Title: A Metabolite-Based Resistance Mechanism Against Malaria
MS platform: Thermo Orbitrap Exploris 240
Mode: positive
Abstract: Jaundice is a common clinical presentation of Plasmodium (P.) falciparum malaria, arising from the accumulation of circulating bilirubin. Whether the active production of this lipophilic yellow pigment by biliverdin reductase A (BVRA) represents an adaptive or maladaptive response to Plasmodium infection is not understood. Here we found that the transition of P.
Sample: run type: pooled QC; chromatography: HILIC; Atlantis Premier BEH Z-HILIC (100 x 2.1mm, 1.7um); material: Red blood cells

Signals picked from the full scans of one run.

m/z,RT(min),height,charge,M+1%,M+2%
889.7615,13.07,7.9e4,-,-,-
887.5268,13.07,7.1e4,-,-,-
194.1172,13.09,4.5e5,-,-,-
116.0704,13.09,4.2e5,-,-,-
158.0921,13.09,3.6e5,-,-,-
180.1353,13.09,3.4e5,-,-,-
130.0972,13.09,3.1e5,-,-,-
157.1081,13.09,2.2e5,-,-,-
896.4681,13.09,1.8e5,-,-,-
896.7040,13.09,1.2e5,-,-,-
891.1781,13.09,1.2e5,-,-,-
112.0867,13.09,1.2e5,-,-,-
839.0537,13.09,1.1e5,-,-,-
759.3508,13.09,1.1e5,-,-,-
799.4750,13.09,1.0e5,-,-,-
888.0557,13.09,9.3e4,-,-,-
857.3675,13.09,9.1e4,-,-,-
182.1358,13.09,9.0e4,-,-,-
857.6696,13.09,8.1e4,-,-,-
292.1975,13.09,7.4e4,-,-,-
841.8874,13.09,7.2e4,2,68,-
841.5001,13.10,6.6e5,-,-,-
841.2217,13.10,6.5e5,-,-,-
797.0531,13.10,5.5e5,-,-,-
797.2118,13.10,3.9e5,-,-,-
890.9990,13.10,3.3e5,1,24,-
70.0650,13.10,2.2e5,-,-,-
447.2068,13.10,2.1e5,-,-,-
841.6117,13.10,1.9e5,-,-,-
757.4012,13.10,1.5e5,-,-,-
74.0969,13.10,1.5e5,-,-,-
567.1651,13.10,1.4e5,-,-,-
355.2502,13.10,1.4e5,-,-,-
891.3520,13.10,1.4e5,-,-,-
896.5271,13.10,1.3e5,-,-,-
852.3056,13.10,1.2e5,-,-,-
213.0744,13.10,1.2e5,-,-,-
838.8865,13.10,9.5e4,-,-,-
842.4444,13.10,9.5e4,-,-,-
896.8802,13.10,8.1e4,-,-,-
888.2913,13.10,7.8e4,-,-,-
295.0772,13.12,3.1e5,-,-,-
797.3176,13.12,2.8e5,-,-,-
841.5558,13.12,2.6e5,-,-,-
896.3498,13.12,2.0e5,-,-,-
799.3170,13.12,1.7e5,-,-,-
846.6649,13.12,1.2e5,-,-,-
797.4742,13.12,1.2e5,-,-,-
375.2232,13.12,1.1e5,-,-,-
469.1885,13.12,7.9e4,-,-,-
188.1152,13.12,7.0e4,-,-,-
757.2516,13.13,2.3e5,-,-,-
841.6669,13.13,1.5e5,-,-,-
144.9819,13.13,1.3e5,-,-,-
759.5016,13.13,1.2e5,-,-,-
757.0503,13.13,1.2e5,-,-,-
889.8223,13.13,1.0e5,-,-,-
779.6993,13.13,8.2e4,-,-,-
799.3693,13.15,1.1e5,-,-,-
188.9573,13.15,1.1e5,-,-,-
890.4103,13.15,1.0e5,-,-,-
127.0976,13.17,1.3e5,-,-,-
190.9569,13.17,9.7e4,-,-,-
846.7213,13.18,9.8e4,-,-,-
666.1310,13.18,7.6e4,-,-,-
430.8610,13.20,2.0e5,-,-,-
218.9838,13.20,1.1e5,-,-,-
332.8842,13.20,9.1e4,-,-,-
273.1382,13.20,7.5e4,-,-,-
249.0713,13.21,1.4e5,-,-,-
308.0636,13.26,1.6e5,-,-,-
373.9108,13.26,9.9e4,-,-,-
275.9340,13.26,9.0e4,-,-,-
840.9989,13.27,1.4e5,-,-,-
802.1029,13.27,7.2e4,-,-,-
358.0292,13.31,8.0e4,-,-,-
896.6458,13.35,1.4e5,-,-,-
896.5864,13.37,1.5e5,-,-,-
838.8306,13.37,7.1e4,-,-,-
337.0507,13.38,1.2e5,-,-,-
89.0973,13.40,1.8e5,-,-,-
169.0944,13.40,1.8e5,-,-,-
213.0979,13.41,2.5e5,-,-,-
136.1061,13.41,1.4e5,-,-,-
857.5683,13.41,9.5e4,-,-,-
893.5286,13.43,7.4e4,-,-,-
846.6090,13.44,1.1e5,-,-,-
759.6013,13.44,9.7e4,-,-,-
721.1431,13.44,7.4e4,-,-,-
86.0962,13.46,1.6e5,-,-,-
846.8872,13.46,1.3e5,-,-,-
892.2934,13.46,8.0e4,-,-,-
103.1227,13.49,1.4e5,-,-,-
799.1055,13.49,8.0e4,-,-,-
850.3352,13.49,7.0e4,-,-,-
846.7199,13.52,1.0e5,3,78,-
425.1959,13.52,7.1e4,-,-,-
118.0860,13.54,5.1e5,1,6,-
205.1179,13.54,1.9e5,-,-,-
375.3211,13.54,1.9e5,-,-,-
